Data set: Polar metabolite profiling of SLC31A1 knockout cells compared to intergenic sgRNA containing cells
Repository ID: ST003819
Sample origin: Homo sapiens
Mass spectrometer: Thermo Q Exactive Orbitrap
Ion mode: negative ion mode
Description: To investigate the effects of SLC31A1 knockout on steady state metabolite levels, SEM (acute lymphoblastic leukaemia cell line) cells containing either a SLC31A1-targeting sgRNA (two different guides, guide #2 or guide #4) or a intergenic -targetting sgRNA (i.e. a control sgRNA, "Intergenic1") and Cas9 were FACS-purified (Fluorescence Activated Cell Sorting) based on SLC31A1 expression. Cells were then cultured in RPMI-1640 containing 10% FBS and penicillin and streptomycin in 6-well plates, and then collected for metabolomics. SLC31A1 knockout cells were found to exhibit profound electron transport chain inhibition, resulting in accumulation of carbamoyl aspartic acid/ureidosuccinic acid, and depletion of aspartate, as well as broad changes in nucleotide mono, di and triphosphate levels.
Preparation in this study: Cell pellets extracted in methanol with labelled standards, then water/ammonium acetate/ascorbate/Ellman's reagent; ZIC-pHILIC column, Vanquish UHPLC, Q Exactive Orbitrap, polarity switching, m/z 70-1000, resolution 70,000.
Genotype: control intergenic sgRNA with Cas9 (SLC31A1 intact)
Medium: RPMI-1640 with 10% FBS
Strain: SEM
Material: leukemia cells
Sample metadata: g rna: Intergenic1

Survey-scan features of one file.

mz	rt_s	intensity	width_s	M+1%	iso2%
488.782	1111	2.5e5	13	-	-
382.818	1112	5.9e5	22	-	-
194.908	1112	4.2e5	16	-	-
342.826	1113	8.8e5	17	4	21
200.942	1113	3.0e5	20	-	-
504.756	1113	2.0e5	23	-	-
95.986	1114	2.3e6	19	-	-
139.976	1114	1.5e6	19	-	-
97.984	1114	1.7e5	19	-	-
119.002	1114	1.6e5	18	-	-
160.949	1115	1.6e6	20	3	7
236.861	1115	1.6e6	13	2	21
276.854	1115	9.9e5	16	3	23
198.905	1115	7.5e5	16	-	-
154.916	1115	6.0e5	16	-	-
358.800	1115	4.4e5	16	-	-
398.792	1115	3.7e5	18	-	-
464.764	1115	3.6e5	22	10	30
72.970	1117	1.3e6	20	-	-
292.828	1117	2.4e5	12	-	-
480.737	1117	2.4e5	16	-	-
414.766	1117	1.8e5	15	-	-
76.970	1123	4.4e5	12	-	-
156.908	1123	2.1e5	37	-	-
350.870	1140	2.7e5	31	-	-
416.842	1140	2.2e5	24	6	-
94.993	1151	5.2e5	58	-	-
127.999	1154	2.7e5	57	-	-
128.035	1157	4.0e5	16	-	-
